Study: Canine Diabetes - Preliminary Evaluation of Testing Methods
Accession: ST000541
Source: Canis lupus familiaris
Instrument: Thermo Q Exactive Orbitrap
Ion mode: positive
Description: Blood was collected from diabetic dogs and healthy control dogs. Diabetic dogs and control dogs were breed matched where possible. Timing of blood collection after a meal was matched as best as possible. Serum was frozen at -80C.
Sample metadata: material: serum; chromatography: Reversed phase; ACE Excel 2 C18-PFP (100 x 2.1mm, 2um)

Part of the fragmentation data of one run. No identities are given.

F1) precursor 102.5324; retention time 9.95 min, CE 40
Dominant (over 20%): 56.965 79.018 88.023
Intermediate (5 to 20%): 61.040
Minor (up to 5%): 60.045 97.028

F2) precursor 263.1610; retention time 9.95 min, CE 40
Dominant (over 20%): 263.161
Intermediate (5 to 20%): 55.264 76.596 98.850 98.870 99.145 129.872 204.427

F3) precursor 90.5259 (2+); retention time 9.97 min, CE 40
Dominant (over 20%): 56.965 67.510 76.515
Intermediate (5 to 20%): 53.368 53.635 61.805 68.612 82.173 82.445 112.458 122.950

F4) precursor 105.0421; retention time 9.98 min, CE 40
Dominant (over 20%): 60.958 64.016 105.045
Intermediate (5 to 20%): 58.065 61.040 64.955 81.014 90.020 99.025

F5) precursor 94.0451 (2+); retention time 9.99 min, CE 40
Dominant (over 20%): 71.029 80.034
Intermediate (5 to 20%): 59.521 62.024 68.527 71.530 72.028 80.535 82.537
Minor (up to 5%): 81.033 100.024

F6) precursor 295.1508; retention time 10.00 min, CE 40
Dominant (over 20%): 76.269 86.236 168.417

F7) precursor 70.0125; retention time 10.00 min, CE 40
Dominant (over 20%): 55.021

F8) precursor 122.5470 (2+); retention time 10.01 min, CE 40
Dominant (over 20%): 56.965 67.510 76.515 79.018 88.023
Intermediate (5 to 20%): 58.505 70.013 85.521 97.029 99.531
Minor (up to 5%): 88.525 90.526

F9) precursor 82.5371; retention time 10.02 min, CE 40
Dominant (over 20%): 53.744 56.050 62.736

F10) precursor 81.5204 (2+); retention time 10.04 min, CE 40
Dominant (over 20%): 54.034 56.510 56.965 59.191 59.770 59.831 67.510 67.861 76.515 94.463

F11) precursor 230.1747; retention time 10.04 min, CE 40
Dominant (over 20%): 50.637 60.557 139.877 185.917 189.256 201.264

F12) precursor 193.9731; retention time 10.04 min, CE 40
Dominant (over 20%): 56.965 107.049 129.020 135.044
Intermediate (5 to 20%): 89.055 116.031

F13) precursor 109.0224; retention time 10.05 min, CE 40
Dominant (over 20%): 87.004 96.009
Intermediate (5 to 20%): 72.937 86.007
Minor (up to 5%): 77.999

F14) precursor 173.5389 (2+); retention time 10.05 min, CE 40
Dominant (over 20%): 56.965 90.903 99.003 122.019 149.940 150.014
Intermediate (5 to 20%): 92.565 107.049 109.101 129.020 137.534 146.060 148.978 192.402 254.414 307.725 313.202

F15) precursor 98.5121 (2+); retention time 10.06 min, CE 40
Dominant (over 20%): 56.050 56.965 57.045 72.044 87.004 96.010 113.964 131.974
Intermediate (5 to 20%): 96.026 124.637 124.646 153.154 169.568

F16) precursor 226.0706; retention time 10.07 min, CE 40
Dominant (over 20%): 84.960 116.972 117.980 162.007
Intermediate (5 to 20%): 92.076 102.970 123.044 136.075 161.970
Minor (up to 5%): 56.965 80.036 120.982

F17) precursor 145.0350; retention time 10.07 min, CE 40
Dominant (over 20%): 62.929 97.008 121.966 122.019
Intermediate (5 to 20%): 56.965 60.958 78.997 81.014 84.960 90.020

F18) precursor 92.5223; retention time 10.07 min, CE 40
Dominant (over 20%): 60.958 85.901

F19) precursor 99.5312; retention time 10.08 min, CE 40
Dominant (over 20%): 56.965 83.013

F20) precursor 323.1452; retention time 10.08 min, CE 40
Dominant (over 20%): 58.046 60.028 96.036 143.900 199.244 214.203 323.146

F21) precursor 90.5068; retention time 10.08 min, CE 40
Dominant (over 20%): 56.965
Intermediate (5 to 20%): 66.010 72.100 79.057 88.023

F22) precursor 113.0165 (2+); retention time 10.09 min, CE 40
Dominant (over 20%): 89.002 90.001 91.001 98.007 99.006 117.959 118.967
Intermediate (5 to 20%): 53.554 56.360 56.965 60.958 67.054 69.070 72.937 78.511 89.503 90.948 100.510 107.012 135.970 137.968 139.296 155.729
Minor (up to 5%): 85.285 87.016 92.859 98.257 179.419

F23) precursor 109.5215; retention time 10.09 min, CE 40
Dominant (over 20%): 87.004 96.009
Intermediate (5 to 20%): 72.937 86.007

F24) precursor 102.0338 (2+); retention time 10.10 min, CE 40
Dominant (over 20%): 56.965 60.045 67.510 76.515 79.018 88.023
Intermediate (5 to 20%): 58.505 59.061 61.040

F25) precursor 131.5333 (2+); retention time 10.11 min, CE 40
Dominant (over 20%): 76.515 85.521 87.004 88.004 97.010 98.007 99.512
Intermediate (5 to 20%): 56.965 60.045 77.013 86.018 87.506 88.023 89.002 96.009 98.512 100.510 106.015 108.517 113.963 115.964 116.972 133.974
Minor (up to 5%): 97.511 117.959 135.970

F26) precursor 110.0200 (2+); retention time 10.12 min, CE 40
Dominant (over 20%): 87.004 96.009 113.963
Intermediate (5 to 20%): 72.937 77.999 86.506 97.010 98.512 131.974
Minor (up to 5%): 87.506 88.004

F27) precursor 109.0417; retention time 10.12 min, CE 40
Dominant (over 20%): 87.004 96.009
Intermediate (5 to 20%): 72.937 77.999 86.006
Minor (up to 5%): 74.997

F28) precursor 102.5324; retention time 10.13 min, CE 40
Dominant (over 20%): 56.965 79.018 88.023
Intermediate (5 to 20%): 61.040
Minor (up to 5%): 97.029

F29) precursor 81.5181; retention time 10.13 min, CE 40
Dominant (over 20%): 54.034 56.965 67.510 76.515
Intermediate (5 to 20%): 54.543 63.150 77.421

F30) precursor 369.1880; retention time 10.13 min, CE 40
Dominant (over 20%): 56.949 74.975 77.946 124.087
